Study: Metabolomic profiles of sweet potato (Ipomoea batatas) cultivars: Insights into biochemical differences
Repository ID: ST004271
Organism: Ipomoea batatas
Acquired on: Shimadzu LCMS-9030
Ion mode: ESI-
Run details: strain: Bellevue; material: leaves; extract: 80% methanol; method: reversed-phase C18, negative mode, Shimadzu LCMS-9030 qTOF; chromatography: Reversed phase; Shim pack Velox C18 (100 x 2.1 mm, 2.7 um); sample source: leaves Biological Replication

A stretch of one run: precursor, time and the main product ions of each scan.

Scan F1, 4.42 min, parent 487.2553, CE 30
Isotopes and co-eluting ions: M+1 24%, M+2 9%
(161.0254,1.00)

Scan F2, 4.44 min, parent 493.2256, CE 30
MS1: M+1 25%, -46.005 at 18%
(113.0253,0.30)
(143.0355,0.17)
(161.0233,1.00)
(161.0444,0.29)
(180.0669,0.93)
(181.0695,0.71)
(447.2241,0.39)

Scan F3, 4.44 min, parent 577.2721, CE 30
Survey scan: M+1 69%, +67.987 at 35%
(131.0336,0.17)
(135.0437,0.12)
(149.0469,0.11)
(161.0242,1.00)
(161.0465,0.17)
(179.0365,0.41)
(531.2825,0.72)
(577.2656,0.79)

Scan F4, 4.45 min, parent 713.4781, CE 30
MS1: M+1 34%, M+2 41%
(377.6067,0.05)
(468.1483,0.03)
(576.1945,0.04)
(713.4734,1.00)

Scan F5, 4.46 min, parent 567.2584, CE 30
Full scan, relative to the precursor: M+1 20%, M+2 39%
(154.5469,1.00)

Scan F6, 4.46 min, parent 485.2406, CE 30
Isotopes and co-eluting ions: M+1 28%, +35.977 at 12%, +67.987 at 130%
(178.8353,1.00)

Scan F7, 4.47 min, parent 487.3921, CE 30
(161.0240,1.00)

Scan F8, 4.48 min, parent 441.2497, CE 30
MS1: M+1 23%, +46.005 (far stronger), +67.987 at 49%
(108.8871,1.00)

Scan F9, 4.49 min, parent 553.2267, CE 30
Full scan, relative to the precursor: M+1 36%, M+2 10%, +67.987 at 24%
(127.0011,1.00)
(143.0353,0.21)
(161.0453,0.28)
(467.2301,0.22)

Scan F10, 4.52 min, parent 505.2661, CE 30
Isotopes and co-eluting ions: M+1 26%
(255.1992,1.00)

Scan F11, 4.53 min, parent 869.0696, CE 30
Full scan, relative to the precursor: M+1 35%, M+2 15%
(343.0837,0.58)
(423.0397,1.00)
(445.0244,0.24)
(527.0245,0.08)
(783.1925,0.10)

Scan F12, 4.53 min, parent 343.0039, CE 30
(313.0347,1.00)

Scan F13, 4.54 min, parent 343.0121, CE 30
(313.0359,1.00)

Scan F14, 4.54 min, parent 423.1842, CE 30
(285.0405,0.04)
(313.0355,0.75)
(328.0593,1.00)
(328.1729,0.05)
(343.0827,0.26)

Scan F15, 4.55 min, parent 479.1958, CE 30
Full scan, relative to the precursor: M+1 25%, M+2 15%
(137.9056,0.02)
(177.0405,0.27)
(194.9943,0.03)
(213.0090,0.05)
(256.9971,0.37)
(479.1971,1.00)

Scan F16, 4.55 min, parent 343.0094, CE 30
(313.0363,1.00)

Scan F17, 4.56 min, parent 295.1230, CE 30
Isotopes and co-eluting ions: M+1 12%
(215.1645,1.00)

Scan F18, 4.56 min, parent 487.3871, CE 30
(161.0243,1.00)

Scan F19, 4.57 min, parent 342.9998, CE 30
(128.1051,0.20)
(242.0263,0.48)
(285.0420,0.25)
(313.0351,1.00)

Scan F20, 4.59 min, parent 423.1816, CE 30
(285.0403,0.06)
(313.0358,0.80)
(328.0594,1.00)
(328.1733,0.06)
(343.0832,0.25)

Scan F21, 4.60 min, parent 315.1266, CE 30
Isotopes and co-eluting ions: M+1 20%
(151.0072,0.32)
(315.1284,1.00)

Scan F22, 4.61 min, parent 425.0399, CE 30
(155.0015,0.06)
(313.0360,0.51)
(314.0374,0.07)
(315.0407,0.48)
(328.0587,1.00)
(329.0612,0.13)
(330.0646,0.62)
(343.0827,0.30)
(345.0889,0.21)

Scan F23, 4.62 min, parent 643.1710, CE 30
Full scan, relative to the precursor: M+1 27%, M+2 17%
(135.0434,0.07)
(161.0247,0.04)
(299.0079,0.35)
(395.1410,0.07)
(437.1491,1.00)
(481.1399,0.18)
(519.2249,0.15)
(599.1849,0.16)

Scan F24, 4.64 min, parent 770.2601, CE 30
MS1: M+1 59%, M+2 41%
(659.2338,0.14)
(770.2606,1.00)

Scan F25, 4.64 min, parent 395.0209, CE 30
(165.0185,0.24)
(193.0121,0.16)
(283.0248,0.32)
(285.0292,0.33)
(298.0489,1.00)
(300.0283,0.20)
(300.0541,0.60)
(313.0710,0.29)
(315.0519,0.43)

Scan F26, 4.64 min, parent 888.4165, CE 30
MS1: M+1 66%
(213.1494,0.19)
(642.2278,0.17)
(674.2687,0.10)
(888.4205,1.00)

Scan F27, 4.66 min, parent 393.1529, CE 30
(255.0307,0.12)
(283.0251,0.69)
(298.0486,1.00)
(313.0728,0.23)

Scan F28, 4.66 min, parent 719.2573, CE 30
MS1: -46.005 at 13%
(321.0900,0.05)
(587.2129,0.16)
(641.2278,1.00)
(673.2507,0.30)

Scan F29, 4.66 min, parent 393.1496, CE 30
(255.0302,0.11)
(283.0248,0.64)
(298.0487,1.00)
(313.0723,0.25)

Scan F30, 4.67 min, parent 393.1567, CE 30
(255.0302,0.11)
(283.0249,0.64)
(298.0486,1.00)
(313.0718,0.23)

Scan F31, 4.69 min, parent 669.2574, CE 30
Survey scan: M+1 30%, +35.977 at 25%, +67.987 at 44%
(201.0171,1.00)
(201.5523,0.06)
(243.0285,0.20)
(583.2534,0.13)

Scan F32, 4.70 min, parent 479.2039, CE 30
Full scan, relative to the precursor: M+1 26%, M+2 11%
(256.9997,0.11)
(267.1959,1.00)
(293.1756,0.58)
(311.1885,0.11)
(479.2009,0.27)

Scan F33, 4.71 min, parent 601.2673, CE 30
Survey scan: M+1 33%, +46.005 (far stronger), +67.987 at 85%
(161.0244,1.00)
(179.0352,0.20)
(423.1782,0.08)
(601.2639,0.81)

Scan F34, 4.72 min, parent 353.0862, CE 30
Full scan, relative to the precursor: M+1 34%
(135.0459,0.16)
(155.0350,0.08)
(191.0560,1.00)

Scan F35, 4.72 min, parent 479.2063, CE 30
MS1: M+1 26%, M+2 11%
(152.9941,0.06)
(185.0227,0.08)
(256.9996,0.03)
(267.1965,1.00)
(275.1653,0.04)
(293.1773,0.39)
(311.1878,0.16)

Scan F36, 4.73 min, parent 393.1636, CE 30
(255.0305,0.13)
(283.0250,0.64)
(298.0487,1.00)
(313.0723,0.24)

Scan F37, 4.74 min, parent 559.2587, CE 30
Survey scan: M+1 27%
(161.0244,1.00)
(559.2565,0.63)

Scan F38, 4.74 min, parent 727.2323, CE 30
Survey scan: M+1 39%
(521.2038,1.00)
(565.1916,0.54)
(607.2549,0.87)
(683.2365,0.97)
(727.2315,0.65)

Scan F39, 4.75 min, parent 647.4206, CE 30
(133.0292,0.04)
(135.0444,0.04)
(161.0240,0.60)
(179.0350,0.15)
(381.0820,0.06)
(561.2690,0.07)
(603.2822,1.00)

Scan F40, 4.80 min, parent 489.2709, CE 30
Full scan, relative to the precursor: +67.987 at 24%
(161.0251,1.00)

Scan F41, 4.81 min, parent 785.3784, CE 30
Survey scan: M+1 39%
(143.0809,0.15)
(593.3198,1.00)
(739.3787,0.98)

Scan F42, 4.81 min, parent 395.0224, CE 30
(165.0170,0.31)
(283.0244,0.51)
(285.0299,0.26)
(298.0472,1.00)
(300.0544,0.30)
(313.0736,0.24)
(315.0515,0.39)
(315.0790,0.15)

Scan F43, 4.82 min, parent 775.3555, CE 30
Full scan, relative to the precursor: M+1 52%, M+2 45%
(593.3149,1.00)
(739.3943,0.43)

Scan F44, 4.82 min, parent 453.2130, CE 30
(161.0247,1.00)

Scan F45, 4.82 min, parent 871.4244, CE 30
(697.3640,0.31)
(871.4166,1.00)

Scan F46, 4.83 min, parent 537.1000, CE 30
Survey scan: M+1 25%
(161.0224,0.07)
(179.0348,0.14)
(201.0145,0.13)
(335.0764,0.08)
(375.0694,1.00)
(375.2431,0.06)
(492.8246,0.03)

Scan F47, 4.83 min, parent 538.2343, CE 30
(161.0237,0.51)
(173.0459,1.00)
(264.7721,0.14)
(375.0708,0.40)
(376.0734,0.50)
(384.1874,0.32)
(433.2813,0.22)

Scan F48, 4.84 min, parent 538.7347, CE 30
(135.0444,0.38)
(161.0248,1.00)
(173.0462,0.86)
(495.2257,0.40)

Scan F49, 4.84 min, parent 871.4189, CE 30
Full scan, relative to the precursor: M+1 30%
(697.3594,0.18)
(697.3772,0.09)
(871.4207,1.00)

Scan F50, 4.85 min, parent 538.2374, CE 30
(161.0258,0.40)
(173.0453,1.00)

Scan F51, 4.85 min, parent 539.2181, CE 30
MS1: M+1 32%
(161.0242,1.00)

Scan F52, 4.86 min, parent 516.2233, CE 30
(135.0441,0.24)
(161.0230,0.17)
(173.0452,1.00)
(174.0515,0.36)
(179.0348,0.62)
(180.0379,0.36)
(191.0559,0.70)
(192.0605,0.26)
(389.2503,0.21)

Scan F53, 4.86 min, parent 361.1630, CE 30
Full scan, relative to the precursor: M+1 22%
(220.1480,0.65)
(221.1545,0.98)
(236.1063,1.00)

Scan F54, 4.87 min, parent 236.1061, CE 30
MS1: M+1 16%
(148.0542,0.28)
(177.0916,1.00)

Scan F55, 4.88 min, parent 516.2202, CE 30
(161.0240,0.27)
(173.0455,0.49)
(174.0490,0.17)
(179.0341,0.45)
(180.0377,0.38)
(191.0561,1.00)
(192.0574,0.13)
(354.0888,0.22)
(389.2556,0.18)

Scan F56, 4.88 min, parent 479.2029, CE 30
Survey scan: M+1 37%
(152.9943,0.10)
(267.1973,1.00)
(293.1753,0.35)
(311.1860,0.19)
(479.2013,0.21)

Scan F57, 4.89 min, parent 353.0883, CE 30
(191.0560,1.00)

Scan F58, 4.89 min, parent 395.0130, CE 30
(165.0191,1.00)
(283.0248,0.70)
(298.0469,0.76)
(315.0495,0.72)

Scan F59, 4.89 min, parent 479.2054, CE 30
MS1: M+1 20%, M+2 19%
(132.9523,0.09)
(267.1959,1.00)
(293.1757,0.65)
(311.1873,0.32)

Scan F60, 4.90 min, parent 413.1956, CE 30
(236.1035,0.26)
(245.1756,1.00)

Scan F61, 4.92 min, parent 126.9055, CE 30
(126.9040,1.00)

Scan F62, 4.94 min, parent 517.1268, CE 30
(191.0549,1.00)

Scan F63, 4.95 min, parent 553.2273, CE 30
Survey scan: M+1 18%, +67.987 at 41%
(127.0003,1.00)
(341.2288,0.14)

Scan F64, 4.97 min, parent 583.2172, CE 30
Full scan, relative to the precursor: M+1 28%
(161.0443,0.77)
(375.0730,1.00)

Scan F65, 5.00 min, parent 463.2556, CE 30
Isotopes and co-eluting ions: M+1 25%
(101.0254,1.00)
(300.0299,0.89)

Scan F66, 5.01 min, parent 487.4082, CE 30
(247.6060,1.00)

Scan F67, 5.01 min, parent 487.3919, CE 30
(161.0255,1.00)

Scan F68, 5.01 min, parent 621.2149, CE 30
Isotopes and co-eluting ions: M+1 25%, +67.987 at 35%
(127.0000,1.00)
(467.2286,0.37)

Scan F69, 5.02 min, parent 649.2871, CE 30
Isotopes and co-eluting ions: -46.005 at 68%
(605.2982,1.00)

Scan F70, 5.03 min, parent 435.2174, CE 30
(150.5079,1.00)

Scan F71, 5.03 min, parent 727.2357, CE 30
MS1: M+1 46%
(175.0414,0.30)
(193.0521,1.00)
(691.2907,0.11)

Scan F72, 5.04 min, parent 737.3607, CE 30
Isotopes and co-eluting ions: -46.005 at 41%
(235.0833,0.20)
(293.2111,1.00)
(397.1350,0.45)
(415.1465,0.49)

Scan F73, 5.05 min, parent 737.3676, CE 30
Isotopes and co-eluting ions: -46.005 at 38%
(293.2116,1.00)
(397.1352,0.40)
(415.1522,0.42)

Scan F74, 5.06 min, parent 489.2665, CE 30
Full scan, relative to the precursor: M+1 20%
(111.9046,0.94)
(118.1290,1.00)
